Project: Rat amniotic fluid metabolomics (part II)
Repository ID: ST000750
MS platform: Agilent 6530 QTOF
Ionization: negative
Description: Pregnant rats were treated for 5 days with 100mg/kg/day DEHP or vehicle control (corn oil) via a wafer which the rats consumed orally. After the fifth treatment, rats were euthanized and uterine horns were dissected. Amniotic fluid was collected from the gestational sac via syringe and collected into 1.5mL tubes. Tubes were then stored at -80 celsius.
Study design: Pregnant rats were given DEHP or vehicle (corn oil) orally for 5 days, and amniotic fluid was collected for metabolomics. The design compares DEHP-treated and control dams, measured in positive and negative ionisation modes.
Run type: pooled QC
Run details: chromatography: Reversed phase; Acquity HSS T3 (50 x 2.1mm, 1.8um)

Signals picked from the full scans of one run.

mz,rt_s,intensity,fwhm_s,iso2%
267.986,91,1.5e3,8,-
130.957,91,1.2e3,12,-
319.026,91,9.4e2,8,-
216.042,91,1.8e3,8,-
418.139,91,1.5e3,14,-
166.060,91,1.2e3,8,-
352.149,91,1.2e3,6,-
116.928,91,1.2e3,22,-
346.135,91,1.1e3,9,-
303.050,92,4.2e3,6,-
312.007,92,1.8e3,18,-
261.180,92,1.3e3,9,-
498.210,92,1.3e3,10,-
324.019,92,1.3e3,10,-
118.050,92,9.5e2,21,-
250.031,92,4.7e3,15,-
361.107,92,3.9e3,11,-
463.243,92,3.8e3,10,-
274.075,92,2.6e3,11,-
207.050,92,1.6e3,61,-
328.031,92,1.6e3,8,-
333.990,92,1.1e3,12,-
170.874,92,1.0e3,11,-
259.955,92,9.7e2,9,-
345.134,93,4.9e3,10,-
265.989,93,4.2e3,12,-
225.060,93,4.1e3,13,-
436.241,93,2.3e3,10,-
446.191,93,2.1e3,9,-
256.032,93,1.9e3,8,-
403.105,93,1.9e3,12,-
487.195,93,1.3e3,10,-
547.534,93,1.2e3,3,-
341.120,93,9.7e2,11,-
350.071,93,3.6e3,9,-
240.063,93,3.2e3,7,-
205.085,93,2.7e3,4,-
159.029,93,2.3e3,4,-
352.075,93,1.9e3,10,-
574.285,93,1.6e3,10,-
284.166,93,1.6e3,10,-
430.223,93,1.5e3,9,-
328.036,93,1.4e3,4,-
59.015,93,1.0e3,6,-
176.091,94,1.5e3,10,-
334.051,94,1.4e3,14,-
148.057,94,1.1e3,3,-
252.020,94,9.6e2,4,-
202.075,94,9.5e2,3,-
174.074,94,9.4e2,4,-
149.043,94,3.0e3,12,-
359.160,94,2.2e3,11,-
214.075,94,1.6e3,5,-
283.100,94,1.2e3,4,-
412.064,94,1.2e3,5,-
128.053,95,2.8e3,10,-
318.086,95,2.5e3,14,-
214.069,95,1.6e3,9,-
162.998,95,1.6e3,5,-
386.071,95,1.1e3,7,-
313.097,95,1.6e3,7,-
269.087,95,1.6e3,6,-
239.016,95,1.4e3,4,-
199.031,95,1.3e3,10,-
329.088,96,1.1e3,6,-
248.967,98,1.2e3,7,-
134.866,99,1.5e3,42,-
142.050,99,2.0e3,5,-
325.034,99,1.2e3,5,-
248.899,99,1.0e3,8,-
197.045,100,2.6e3,5,-
187.026,100,1.3e3,5,-
208.973,100,3.1e3,13,-
331.114,100,2.9e3,9,-
203.054,100,1.4e3,4,-
248.964,100,1.3e3,9,-
218.984,101,1.8e3,9,-
201.038,101,1.3e3,6,-
166.935,101,9.8e2,5,-
186.929,101,2.3e3,27,-
166.930,102,9.4e2,10,-
226.918,102,2.0e3,47,-
217.029,102,1.6e3,9,-
238.888,103,1.2e3,10,-
215.040,104,4.1e3,4,-
356.121,104,4.2e3,6,-
87.009,104,1.5e3,7,-
283.102,104,1.4e3,6,-
213.039,105,1.3e3,6,-
303.064,105,4.2e3,5,-
412.146,105,2.5e3,4,-
219.078,105,1.6e3,11,-
229.067,105,1.4e3,3,-
312.095,106,4.8e3,7,-
357.120,106,9.6e2,7,-
165.040,106,9.8e2,10,-
250.988,106,9.5e2,4,-
427.139,107,4.3e3,3,-
203.011,107,1.2e3,5,-
127.039,107,1.1e3,8,-
286.073,107,1.3e3,5,-
335.061,108,1.9e3,5,-
305.050,108,1.7e3,4,-
387.023,108,1.2e3,5,-
325.033,108,1.1e3,7,-
144.066,108,4.4e3,6,-
365.039,108,1.4e3,4,-
248.965,108,1.2e3,5,-
428.126,109,2.1e3,3,-
187.026,109,1.0e3,5,-
220.000,109,3.1e3,7,-
256.032,109,2.1e3,6,-
341.967,109,1.3e3,6,-
218.995,109,1.2e3,4,-
292.141,109,1.1e3,8,-
283.264,109,1.0e3,99,-
285.916,110,4.4e3,7,-
287.913,110,3.7e3,6,-
410.991,110,3.2e3,5,51
290.001,110,3.0e3,7,-
285.981,110,1.6e3,3,-
196.020,110,3.6e3,7,-
296.019,110,3.0e3,6,-
321.095,110,2.3e3,6,-
347.976,110,1.7e3,7,-
198.018,110,1.5e3,6,-
411.059,110,1.3e3,6,-
281.983,110,1.2e3,7,-
249.940,110,1.2e3,7,-
337.951,110,9.9e2,7,-
272.057,111,2.6e3,7,-
340.106,111,2.2e3,7,-
285.987,111,1.8e3,4,-
287.980,111,1.0e3,4,-
357.989,111,1.2e3,7,-
182.045,111,9.4e2,8,-
238.885,113,1.1e3,2,-
232.923,114,1.2e3,22,-
237.091,114,1.1e3,12,-
216.087,115,1.8e3,6,-
225.062,115,1.7e3,5,-
373.101,116,1.3e3,4,-
146.982,116,3.3e3,17,-
190.928,116,1.1e3,42,-
178.975,117,1.2e3,7,-
224.998,118,9.4e2,9,-
210.075,118,1.1e3,6,-
277.086,119,4.0e3,9,-
218.982,119,1.6e3,22,-
248.961,119,1.5e3,11,-
248.964,119,1.4e3,12,-
299.070,119,1.2e3,8,-
201.038,120,1.5e3,16,-
217.031,121,2.4e3,33,-
248.900,121,1.1e3,18,-
310.934,121,1.1e3,9,-
142.051,121,1.0e3,5,-
257.073,122,1.2e3,4,-
197.022,122,1.8e3,20,-
102.956,122,1.7e3,38,-
199.026,122,1.5e3,15,-
166.928,122,1.3e3,5,-
213.040,123,1.2e3,4,-
257.071,124,1.5e3,4,-
87.009,124,1.4e3,4,-
203.006,124,1.5e3,19,-
178.975,124,1.3e3,21,-
331.066,124,9.9e2,4,-
269.086,125,1.6e3,22,-
283.080,125,1.0e3,6,-
305.054,125,2.2e3,6,-
209.065,125,1.2e3,17,-
177.023,126,3.7e3,6,-
208.968,126,1.2e3,6,-
190.926,126,1.0e3,4,-
385.126,126,1.1e3,4,-
234.987,127,2.3e3,9,-
141.014,127,2.0e3,6,-
133.050,127,1.2e3,15,-
178.979,127,1.1e3,6,-
267.095,128,1.3e3,8,-
188.092,128,9.4e2,5,-
295.100,128,3.4e3,10,-
319.090,128,1.1e3,7,-
209.068,129,1.4e3,4,-
327.024,129,1.3e3,9,-
71.051,129,1.1e3,11,-
343.064,129,1.1e3,7,-
253.069,129,3.8e3,12,-
201.036,129,1.5e3,15,-
199.024,129,1.1e3,4,-
275.064,130,4.5e3,9,-
251.015,130,1.5e3,15,-
345.105,130,1.4e3,8,-
312.987,130,9.8e2,7,-
347.108,130,2.7e3,7,-
216.086,130,2.2e3,6,-
257.077,130,1.9e3,7,-
265.034,130,1.5e3,9,-
225.062,130,1.2e3,9,-
